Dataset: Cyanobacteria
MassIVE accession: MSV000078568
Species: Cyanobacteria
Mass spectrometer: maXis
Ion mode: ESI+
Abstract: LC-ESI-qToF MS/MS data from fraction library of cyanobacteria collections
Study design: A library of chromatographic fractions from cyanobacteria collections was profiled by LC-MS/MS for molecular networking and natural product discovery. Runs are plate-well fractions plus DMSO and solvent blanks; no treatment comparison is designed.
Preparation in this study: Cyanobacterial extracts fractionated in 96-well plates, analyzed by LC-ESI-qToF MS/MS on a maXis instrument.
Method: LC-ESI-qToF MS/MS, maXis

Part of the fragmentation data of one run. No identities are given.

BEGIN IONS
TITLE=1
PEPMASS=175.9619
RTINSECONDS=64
66.984 25
97.994 534
98.994 69
99.992 26
101.003 151
107.000 587
107.996 31
108.995 31
116.005 551
116.971 28
117.004 56
118.002 32
125.011 93
126.007 65
129.988 24
137.002 857
137.999 188
138.953 27
140.011 62
144.991 25
146.007 999
147.007 56
148.001 27
149.947 35
151.016 34
155.010 51
156.960 28
158.017 34
END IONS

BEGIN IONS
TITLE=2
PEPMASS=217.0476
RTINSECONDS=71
91.978 62
97.993 202
98.993 131
99.049 46
99.987 56
107.000 338
111.074 48
116.007 240
116.962 49
134.959 54
137.001 999
137.091 63
137.998 244
138.999 102
140.011 54
140.996 114
145.977 45
146.005 547
147.004 172
148.001 57
148.998 66
157.015 122
160.907 49
164.933 52
176.006 70
177.009 116
186.922 53
213.070 57
END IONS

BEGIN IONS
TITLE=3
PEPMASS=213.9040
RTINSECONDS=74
90.983 60
96.099 67
97.994 175
107.000 333
116.005 230
116.967 49
117.001 61
137.001 879
137.096 110
138.000 139
138.915 49
139.009 56
146.007 999
146.104 49
147.005 185
147.999 54
157.008 56
176.008 327
177.005 56
177.030 74
189.043 50
END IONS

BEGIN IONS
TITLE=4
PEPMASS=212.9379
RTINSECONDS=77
90.987 63
97.995 128
98.994 66
106.999 204
107.052 65
116.004 394
118.006 77
119.088 66
125.008 71
134.942 59
137.002 999
137.817 84
145.986 81
146.007 834
146.184 47
147.005 59
150.965 63
158.014 65
163.027 55
168.991 52
171.148 71
176.010 317
179.982 60
195.122 72
END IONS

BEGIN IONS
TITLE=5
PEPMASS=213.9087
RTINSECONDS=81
97.993 141
98.988 48
107.001 58
115.861 38
116.004 152
116.999 47
118.002 50
134.980 50
137.003 453
137.960 46
138.000 91
138.996 43
139.094 35
140.957 54
144.012 41
145.895 35
146.006 999
147.006 115
158.012 51
162.971 48
166.962 36
174.981 38
176.006 261
177.008 108
197.898 36
END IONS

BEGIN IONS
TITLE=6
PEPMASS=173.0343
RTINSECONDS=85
97.994 555
105.976 45
106.999 999
108.002 65
112.959 42
114.986 102
116.006 579
116.932 111
117.008 54
125.010 78
127.080 53
128.107 42
132.004 53
137.001 465
138.953 46
140.950 45
143.978 83
144.981 57
146.006 419
146.119 60
151.942 42
155.054 57
156.958 57
158.000 48
158.125 48
END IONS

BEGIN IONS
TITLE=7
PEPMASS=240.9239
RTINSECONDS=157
131.114 43
134.956 57
134.975 42
135.985 66
139.073 46
152.964 43
154.052 54
155.895 64
157.992 44
158.949 45
160.973 56
162.973 999
163.014 48
163.974 60
164.968 127
171.972 54
177.184 53
178.961 46
180.983 271
186.950 48
192.962 44
193.087 45
196.969 48
200.003 47
210.989 53
216.029 46
223.162 46
239.244 53
END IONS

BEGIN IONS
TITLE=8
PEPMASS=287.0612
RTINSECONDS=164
98.976 450
119.083 500
121.018 487
131.070 487
136.971 438
142.019 548
153.095 450
160.055 780
178.051 487
191.128 438
196.930 524
208.111 536
208.982 438
209.932 463
211.096 597
244.948 512
251.123 585
263.247 438
285.165 999
END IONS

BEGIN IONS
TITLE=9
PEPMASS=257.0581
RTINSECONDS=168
101.940 116
115.932 131
118.951 142
119.930 108
134.953 474
134.984 108
136.899 105
150.951 99
152.952 102
160.123 119
162.979 102
168.072 133
171.081 173
178.035 162
178.947 999
179.064 122
179.953 153
181.968 99
195.044 102
196.957 210
197.959 105
209.114 111
211.099 105
214.111 113
223.118 108
239.137 142
252.971 111
255.111 131
END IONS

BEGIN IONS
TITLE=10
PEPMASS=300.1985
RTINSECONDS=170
120.932 444
133.081 434
136.075 464
140.142 817
141.150 505
156.949 424
180.982 696
181.073 464
183.073 999
209.149 636
211.067 454
213.968 515
223.072 494
223.943 928
225.010 636
232.994 494
237.962 575
240.987 938
258.839 464
269.090 696
270.092 464
282.152 424
285.142 737
293.101 616
298.169 717
298.193 444
298.320 565
298.344 646
END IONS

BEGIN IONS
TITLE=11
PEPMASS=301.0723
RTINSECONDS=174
121.104 608
132.086 380
146.916 434
162.975 423
167.937 456
168.064 402
177.107 434
180.989 999
185.112 456
199.019 478
210.059 434
220.933 478
222.017 640
240.991 543
257.193 456
263.057 640
264.071 489
265.098 434
269.043 554
281.250 456
287.041 576
299.177 500
299.314 500
END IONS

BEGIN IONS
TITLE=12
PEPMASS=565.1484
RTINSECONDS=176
287.137 763
288.140 118
289.139 35
301.152 999
302.155 198
END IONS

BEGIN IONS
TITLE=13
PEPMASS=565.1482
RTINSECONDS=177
287.136 645
288.138 139
301.152 999
302.156 206
303.160 31
END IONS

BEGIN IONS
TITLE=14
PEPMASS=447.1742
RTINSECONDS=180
149.134 568
159.117 830
160.130 630
175.144 692
198.949 553
242.110 568
250.090 630
255.163 553
257.911 568
271.074 676
274.117 538
275.149 676
279.095 830
280.236 999
301.141 615
302.148 630
323.108 584
325.074 815
325.128 568
349.657 860
364.139 584
365.097 599
371.136 799
373.130 799
397.211 784
400.132 661
405.168 553
413.143 753
END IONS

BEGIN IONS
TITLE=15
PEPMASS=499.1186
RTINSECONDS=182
95.089 545
147.102 681
163.070 613
174.027 454
189.021 579
197.197 704
207.182 556
223.177 670
225.187 976
243.205 613
251.095 477
281.113 726
285.179 465
287.125 465
299.221 999
301.158 795
317.230 500
319.120 715
334.656 488
339.205 511
374.127 465
439.693 568
442.154 624
469.149 500
479.275 477
481.231 500
497.231 976
497.303 454
END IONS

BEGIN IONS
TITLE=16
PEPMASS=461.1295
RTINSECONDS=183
171.080 415
178.171 445
180.104 366
183.065 455
189.163 405
196.038 504
201.074 346
203.111 445
207.104 366
229.131 999
230.142 485
241.132 376
245.095 395
255.112 554
260.886 395
267.176 376
278.022 405
302.158 435
317.079 534
323.150 415
339.197 405
356.257 435
398.069 405
399.225 366
429.660 425
432.101 386
444.245 376
459.204 386
END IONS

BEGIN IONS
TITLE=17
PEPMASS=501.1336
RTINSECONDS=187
138.065 675
156.136 714
157.135 597
168.948 597
177.073 648
185.039 648
197.003 597
197.084 609
201.035 636
234.171 687
242.011 973
247.165 558
252.197 571
254.068 571
263.093 571
281.060 661
340.221 571
384.168 558
388.169 584
412.185 934
413.973 558
435.086 791
442.130 597
462.201 636
465.531 687
484.801 597
490.268 636
499.246 999
END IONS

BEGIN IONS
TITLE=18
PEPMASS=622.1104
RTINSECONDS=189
140.107 512
168.102 787
169.108 206
224.103 306
227.998 298
230.000 183
251.135 253
284.152 154
324.193 208
334.176 689
338.187 191
352.186 220
436.242 374
437.245 388
486.764 173
487.275 263
493.790 171
494.283 208
559.318 154
564.733 275
606.761 146
610.797 171
611.297 167
614.267 732
614.767 999
615.266 985
615.770 987
616.273 230
END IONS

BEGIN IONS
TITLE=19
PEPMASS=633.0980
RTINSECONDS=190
140.106 729
168.100 428
186.108 165
224.102 263
228.003 190
229.997 290
251.139 181
334.172 240
337.185 272
436.244 261
437.245 183
565.744 160
607.779 162
608.278 222
614.772 231
615.268 171
617.739 167
621.273 418
621.772 882
622.278 473
622.777 999
623.277 187
625.257 711
625.758 268
626.257 556
626.756 300
627.253 380
627.763 171
END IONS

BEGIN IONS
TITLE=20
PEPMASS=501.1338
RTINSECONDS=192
129.112 212
147.999 141
156.140 295
181.137 138
184.136 301
192.101 175
242.017 289
244.018 391
257.110 135
259.082 157
299.229 144
310.101 160
399.202 151
412.189 178
412.998 138
417.438 175
425.208 200
429.186 141
431.709 135
440.988 151
446.190 157
477.750 148
480.015 141
484.245 141
488.750 218
489.750 175
490.242 166
499.252 999
END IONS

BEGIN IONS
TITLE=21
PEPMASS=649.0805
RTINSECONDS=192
168.100 177
208.090 579
229.999 301
308.146 163
363.656 246
364.158 152
370.180 171
372.663 353
373.168 240
436.118 163
436.243 185
483.155 152
492.151 232
502.164 174
553.205 301
556.705 819
557.078 152
557.209 464
557.697 809
558.204 999
558.697 251
632.776 157
633.265 226
641.252 232
645.253 395
645.770 246
646.255 188
646.747 279
END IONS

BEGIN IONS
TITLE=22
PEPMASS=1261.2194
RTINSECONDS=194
140.107 151
168.102 271
223.143 108
334.176 999
335.178 175
408.247 169
436.247 706
448.267 151
479.093 146
480.096 110
481.090 112
519.289 216
520.279 193
594.173 226
632.357 256
650.356 98
652.270 108
806.310 128
807.321 171
1030.863 100
1056.425 122
1087.258 116
1161.098 104
1241.551 238
1242.543 256
1243.543 332
1244.547 387
1245.555 132
END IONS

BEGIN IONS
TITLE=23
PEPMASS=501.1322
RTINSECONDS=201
95.085 46
105.071 45
131.952 45
160.123 50
160.915 41
207.176 39
226.185 42
226.949 38
256.727 42
257.148 39
259.073 46
270.230 46
292.155 40
295.191 36
299.033 42
319.018 36
325.229 38
339.216 49
350.164 37
361.104 40
385.234 38
413.116 36
428.185 47
441.189 36
459.659 39
494.720 65
498.179 45
499.251 999
END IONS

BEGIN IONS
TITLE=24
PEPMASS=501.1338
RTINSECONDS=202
122.106 153
131.070 182
155.049 207
173.099 191
207.179 153
226.952 203
237.156 203
249.137 162
265.960 220
272.061 153
288.259 149
295.159 203
301.008 162
335.188 191
339.227 241
361.115 220
372.915 191
377.240 203
404.720 207
422.991 166
423.171 257
424.121 166
427.271 187
440.081 153
456.974 153
465.793 211
497.521 211
499.250 999
END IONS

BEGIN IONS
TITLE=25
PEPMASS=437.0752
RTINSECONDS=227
96.042 620
109.103 530
147.114 605
149.020 590
223.092 711
282.899 605
287.355 635
303.113 560
313.018 605
368.131 696
379.149 999
404.248 651
421.278 560
435.241 409
END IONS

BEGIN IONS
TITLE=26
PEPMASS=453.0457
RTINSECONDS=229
214.918 777
239.164 984
258.949 698
266.117 840
293.920 825
312.152 872
313.212 634
317.903 999
323.230 650
326.904 603
328.926 777
341.258 603
349.048 587
354.315 634
373.159 603
377.166 746
392.207 793
404.121 809
407.946 634
413.262 555
415.275 698
423.676 888
424.705 761
442.235 746
END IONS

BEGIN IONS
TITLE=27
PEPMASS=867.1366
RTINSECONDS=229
200.948 27
210.115 33
215.118 36
226.950 30
247.845 32
311.256 40
437.199 49
438.191 29
453.044 28
453.166 999
454.169 369
455.166 122
456.172 43
456.802 22
457.173 63
485.267 29
529.247 30
581.793 30
707.496 28
726.215 28
727.965 28
737.289 36
780.738 31
817.076 31
854.164 28
END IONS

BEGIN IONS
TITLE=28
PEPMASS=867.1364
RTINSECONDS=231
183.093 34
230.045 35
321.797 27
409.854 46
437.189 103
438.189 26
439.182 36
453.167 999
453.553 28
454.169 446
455.168 115
456.164 68
470.933 28
485.267 36
505.931 31
523.208 38
526.180 36
529.307 32
534.798 32
714.480 30
788.253 33
796.090 31
802.087 32
803.475 32
819.274 29
819.325 28
END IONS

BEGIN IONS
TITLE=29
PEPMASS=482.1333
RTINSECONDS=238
97.101 37
127.112 38
135.117 57
137.130 40
139.114 39
144.070 55
147.030 83
149.129 62
156.034 80
158.997 59
191.179 163
192.189 38
203.021 43
209.188 172
227.202 170
242.132 64
251.122 118
265.079 39
271.859 37
283.226 109
284.233 58
293.054 45
301.237 999
302.240 231
304.232 38
323.223 37
356.976 41
417.253 42
END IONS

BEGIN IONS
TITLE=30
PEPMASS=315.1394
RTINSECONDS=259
117.990 362
119.000 378
134.980 283
136.974 330
158.963 417
162.971 307
178.948 330
224.063 456
236.052 378
239.191 330
246.073 307
248.966 275
252.957 370
254.955 346
257.891 322
258.956 370
270.905 370
271.974 362
282.934 330
312.259 307
313.217 999
END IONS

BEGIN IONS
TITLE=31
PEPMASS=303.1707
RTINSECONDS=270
93.124 55
95.086 44
96.090 46
109.096 44
110.107 54
111.116 46
123.118 78
129.092 46
137.131 67
138.150 47
143.145 41
149.101 46
151.147 42
188.951 54
191.025 40
193.196 139
211.206 999
212.206 69
212.853 60
227.202 43
229.217 115
252.133 70
265.226 68
285.243 698
286.246 152
301.127 70
301.193 50
301.237 44
END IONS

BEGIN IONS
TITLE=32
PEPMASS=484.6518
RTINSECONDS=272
187.022 382
211.222 328
235.194 367
253.128 453
279.090 289
285.030 281
285.250 749
286.989 398
303.250 999
306.177 351
321.209 304
330.174 304
344.081 312
348.039 367
360.895 273
372.872 320
378.829 343
391.866 297
407.036 312
408.041 273
442.120 273
452.652 460
481.257 343
481.347 289
END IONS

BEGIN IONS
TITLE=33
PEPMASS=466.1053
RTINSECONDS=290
177.124 400
234.115 372
234.150 999
252.050 472
322.903 418
327.935 363
335.235 427
345.864 381
350.901 545
413.446 454
418.268 481
460.230 445
END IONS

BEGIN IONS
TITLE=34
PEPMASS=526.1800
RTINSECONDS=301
120.001 779
152.159 919
170.079 859
179.135 739
303.162 819
341.238 819
373.226 819
379.876 999
384.705 939
389.047 839
391.242 739
398.203 979
399.129 819
402.823 819
404.931 879
405.148 719
410.897 719
432.796 759
436.393 819
448.416 819
456.846 759
463.862 919
480.821 939
481.157 739
486.867 939
487.209 799
510.350 819
519.198 839
END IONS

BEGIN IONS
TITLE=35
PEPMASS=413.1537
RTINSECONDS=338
140.049 500
140.070 999
142.085 556
196.868 533
200.895 477
229.069 511
241.094 556
262.930 488
274.921 477
277.242 568
278.900 533
287.124 477
298.920 568
301.142 658
302.154 545
312.263 500
314.182 704
320.860 477
327.194 545
334.008 500
352.280 658
353.242 556
368.924 477
373.214 477
377.827 772
410.916 545
411.163 636
411.274 511
END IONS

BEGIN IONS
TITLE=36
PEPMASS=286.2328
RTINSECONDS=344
97.101 240
109.106 209
116.968 351
120.992 222
134.981 240
151.155 280
160.134 213
162.975 235
163.153 222
166.971 257
173.155 213
196.179 235
201.991 213
213.098 240
220.936 999
223.944 280
242.167 222
245.945 222
253.197 240
255.939 218
258.732 213
262.095 227
263.133 227
265.129 222
267.175 213
283.745 222
284.157 240
284.294 710
END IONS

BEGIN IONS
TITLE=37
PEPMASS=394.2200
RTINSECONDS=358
149.022 999
159.991 470
165.014 459
186.033 517
195.118 506
212.027 517
215.957 482
223.025 564
239.169 647
241.932 447
267.835 459
278.934 482
281.102 529
319.226 494
357.143 470
END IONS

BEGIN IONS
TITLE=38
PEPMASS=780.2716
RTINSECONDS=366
158.031 579
216.915 593
226.949 579
268.947 652
273.138 666
288.934 521
313.152 724
347.130 535
366.905 666
370.171 521
401.223 521
441.886 593
507.806 738
516.164 507
552.306 637
586.611 507
630.746 695
635.390 579
636.402 579
654.717 564
674.387 550
677.840 767
691.268 738
691.383 999
711.767 593
712.835 666
732.162 637
744.107 724
END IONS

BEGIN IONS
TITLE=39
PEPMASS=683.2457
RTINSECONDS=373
169.086 441
177.130 392
190.088 392
220.944 490
237.096 500
247.211 548
247.931 362
268.083 362
282.897 382
346.908 421
365.229 529
395.863 392
403.223 421
407.948 480
412.875 382
557.289 372
565.825 441
568.712 382
597.006 392
597.332 999
598.358 382
609.436 372
613.353 490
614.961 509
666.775 441
679.471 460
679.492 392
681.501 372
END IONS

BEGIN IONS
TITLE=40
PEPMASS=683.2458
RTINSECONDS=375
158.963 753
171.063 806
189.088 771
221.144 648
226.949 823
229.081 911
268.956 823
287.147 841
296.942 788
325.198 701
325.996 841
333.298 666
459.849 788
464.817 823
485.356 718
485.852 701
498.875 859
510.900 876
545.325 771
551.557 999
590.768 684
597.314 666
603.984 823
609.116 893
610.148 701
655.296 911
680.337 666
681.386 806
END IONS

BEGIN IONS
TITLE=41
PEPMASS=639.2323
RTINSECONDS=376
121.067 345
178.066 398
186.987 424
226.956 371
243.175 398
273.134 415
287.151 371
301.141 371
332.950 336
360.165 398
406.855 345
454.836 345
506.833 354
522.886 398
535.895 336
546.879 398
553.297 707
554.300 336
562.431 415
583.280 354
597.784 371
619.445 424
620.045 415
622.853 354
623.380 354
635.456 999
636.451 601
637.250 433
END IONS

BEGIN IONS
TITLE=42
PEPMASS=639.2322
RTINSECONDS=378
158.965 426
184.091 426
199.095 999
223.135 426
243.128 621
244.125 500
266.170 500
267.721 694
276.010 487
287.146 986
291.198 463
301.139 475
333.113 572
364.287 536
391.200 719
396.778 475
475.086 475
478.880 524
513.266 524
525.041 536
553.295 475
574.751 475
583.318 511
595.732 463
619.426 670
620.451 670
635.407 439
635.446 475
END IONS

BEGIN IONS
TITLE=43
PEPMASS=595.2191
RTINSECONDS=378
121.100 183
163.988 183
189.082 178
227.118 164
230.112 211
257.134 197
301.156 230
302.147 174
303.158 216
313.278 263
317.114 999
317.206 164
318.121 258
319.155 239
320.058 197
320.233 192
320.262 169
331.159 183
340.194 174
352.886 174
415.362 202
462.324 244
499.378 272
501.818 206
508.478 211
509.268 638
552.479 164
577.106 188
END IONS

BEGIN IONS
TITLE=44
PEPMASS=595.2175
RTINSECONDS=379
126.057 237
215.089 219
291.225 237
300.216 202
301.137 254
302.147 185
313.276 208
317.113 999
318.053 248
318.119 231
320.186 214
320.222 202
381.293 219
433.388 208
469.239 202
509.278 219
517.579 208
524.307 277
525.780 318
525.880 231
552.413 243
559.428 243
563.219 243
575.421 225
592.429 266
592.492 248
END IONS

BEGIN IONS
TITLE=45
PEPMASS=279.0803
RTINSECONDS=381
121.036 56
121.102 51
130.999 58
134.976 51
149.024 999
149.050 61
150.029 105
154.058 52
162.974 104
167.034 102
183.910 54
196.100 47
196.909 61
205.085 121
212.012 52
213.921 58
219.092 58
220.177 54
220.938 54
222.006 53
231.083 53
233.126 45
273.111 51
279.084 45
END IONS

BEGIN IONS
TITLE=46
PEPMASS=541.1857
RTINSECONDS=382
135.003 821
135.073 803
189.090 839
258.901 874
260.955 785
283.258 964
303.189 678
304.267 999
307.187 714
320.874 857
357.293 696
360.890 821
373.983 642
395.229 714
398.917 999
419.321 642
432.717 821
441.751 964
443.652 821
457.011 714
472.910 696
489.504 910
491.748 696
498.483 928
514.238 732
519.950 821
538.302 749
539.374 732
END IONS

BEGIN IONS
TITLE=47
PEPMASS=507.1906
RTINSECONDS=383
142.058 248
155.065 367
171.063 294
174.044 203
177.874 294
198.031 288
200.097 231
215.095 288
217.111 373
220.940 277
243.112 248
259.110 248
261.119 299
263.197 265
266.794 231
346.804 254
353.848 209
370.267 271
371.156 226
381.188 327
383.850 214
421.223 999
422.085 243
422.229 231
423.210 214
426.891 226
435.229 231
504.849 220
END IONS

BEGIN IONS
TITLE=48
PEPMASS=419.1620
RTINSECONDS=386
127.085 661
127.153 584
167.117 861
171.059 615
189.156 692
189.902 999
203.056 553
209.119 861
248.132 784
253.902 722
275.171 769
288.917 538
293.022 707
293.136 876
310.942 599
325.084 676
337.235 615
344.056 661
345.057 676
349.206 538
349.403 845
350.304 615
350.893 861
373.653 707
377.189 553
398.211 599
417.153 553
417.336 845
END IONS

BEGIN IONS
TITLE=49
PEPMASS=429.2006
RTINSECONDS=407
124.118 195
144.979 266
158.965 342
226.952 999
284.056 181
293.209 171
309.098 219
309.308 190
320.914 176
324.353 181
326.348 247
332.761 190
350.897 204
358.102 323
385.170 200
386.847 171
399.173 243
414.269 204
427.235 204
427.299 181
END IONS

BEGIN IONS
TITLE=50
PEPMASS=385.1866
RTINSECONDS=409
157.101 806
191.926 613
203.005 771
230.010 701
249.962 877
281.730 859
287.194 841
297.168 947
299.079 789
307.166 649
321.249 824
343.177 841
343.211 683
377.216 999
382.288 894
383.188 683
END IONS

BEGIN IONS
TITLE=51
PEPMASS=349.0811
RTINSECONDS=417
96.929 39
111.105 42
111.121 40
127.020 46
128.952 35
161.101 32
186.927 40
200.171 25
201.093 35
209.041 36
219.087 26
225.227 32
230.886 30
243.054 29
270.327 71
289.930 35
290.011 37
304.268 37
309.205 999
309.908 29
310.208 104
311.213 28
313.192 26
347.164 27
END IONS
